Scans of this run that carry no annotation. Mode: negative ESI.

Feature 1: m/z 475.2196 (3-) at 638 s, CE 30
99.046   94%
112.987   45%
113.062   73%
127.041   47%
127.682   36%
127.925   33%
143.011   39%
196.863   48%
240.574   41%
285.869   40%
288.470   43%
374.192   48%
470.606   41%
475.220   100%
873.319   45%
886.454   44%
1074.618   51%
1263.742   58%
1312.900   59%

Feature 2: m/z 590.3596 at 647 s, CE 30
61.988   100%
67.954   17%
115.901   17%
119.135   21%
119.948   18%
129.110   19%
176.094   18%
220.776   19%
226.781   20%
327.879   20%
350.115   18%
500.768   20%
535.656   17%
564.581   19%

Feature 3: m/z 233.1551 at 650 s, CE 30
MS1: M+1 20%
83.051   2%
96.971   3%
100.927   1%
112.987   1%
116.922   1%
164.958   1%
233.155   100%

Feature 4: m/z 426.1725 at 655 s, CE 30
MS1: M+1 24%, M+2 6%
58.926   10%
61.988   100%
83.917   11%
88.125   10%
99.927   24%
115.922   50%
116.929   13%
155.806   12%
282.193   11%
338.203   13%
381.175   16%

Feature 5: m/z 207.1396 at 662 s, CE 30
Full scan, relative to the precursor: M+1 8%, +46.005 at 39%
61.988   6%
87.926   1%
92.996   2%
103.921   4%
118.994   9%
123.008   1%
123.947   3%
139.002   2%
142.993   1%
160.949   1%
162.984   42%
163.005   4%
163.930   1%
166.993   1%
187.000   3%
207.140   100%

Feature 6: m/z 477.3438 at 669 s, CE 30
55.064   5%
57.000   5%
61.988   100%
68.996   6%
87.009   33%
90.907   6%
97.067   5%
112.987   11%
113.062   7%
130.008   5%
173.047   7%
180.130   5%
203.936   6%
308.997   6%
312.319   6%
354.257   5%

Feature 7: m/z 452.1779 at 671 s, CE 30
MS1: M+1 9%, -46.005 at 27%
53.023   4%
61.988   100%
112.987   16%
169.031   4%
180.974   5%
391.845   4%

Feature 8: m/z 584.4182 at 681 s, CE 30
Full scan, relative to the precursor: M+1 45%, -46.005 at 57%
61.988   75%
99.010   100%
172.939   16%
234.229   17%
376.214   16%

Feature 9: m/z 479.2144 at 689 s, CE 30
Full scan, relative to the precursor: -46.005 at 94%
61.988   99%
69.044   100%
69.046   73%
70.876   13%
99.019   14%
146.809   14%
204.113   15%
343.770   14%
430.737   15%
456.655   13%

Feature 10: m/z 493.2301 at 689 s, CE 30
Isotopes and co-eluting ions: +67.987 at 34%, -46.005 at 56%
56.965   7%
61.941   9%
61.988   100%
69.042   83%
87.009   40%
95.051   8%
113.062   18%
127.041   7%
164.843   8%
169.088   8%
218.130   8%
256.984   8%
275.863   7%
328.321   8%
486.916   9%

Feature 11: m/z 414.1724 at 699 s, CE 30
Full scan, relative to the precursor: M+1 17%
55.054   5%
55.961   7%
61.988   23%
87.009   14%
99.927   54%
112.987   12%
115.922   100%
116.929   26%
144.843   6%
161.818   6%
215.768   6%
233.956   7%
255.231   7%
259.216   6%
284.001   6%
305.228   6%
369.173   57%

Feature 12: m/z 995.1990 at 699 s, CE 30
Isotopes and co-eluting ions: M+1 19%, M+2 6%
136.076   93%
137.851   85%
289.873   82%
451.280   98%
463.404   86%
653.787   90%
669.649   100%
976.852   97%

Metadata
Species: Homo sapiens
Acquired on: Thermo Q Exactive Orbitrap
Extract: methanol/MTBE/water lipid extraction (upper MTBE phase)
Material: pancreatic cancer cells
Strain: MiaPaCa-2
Run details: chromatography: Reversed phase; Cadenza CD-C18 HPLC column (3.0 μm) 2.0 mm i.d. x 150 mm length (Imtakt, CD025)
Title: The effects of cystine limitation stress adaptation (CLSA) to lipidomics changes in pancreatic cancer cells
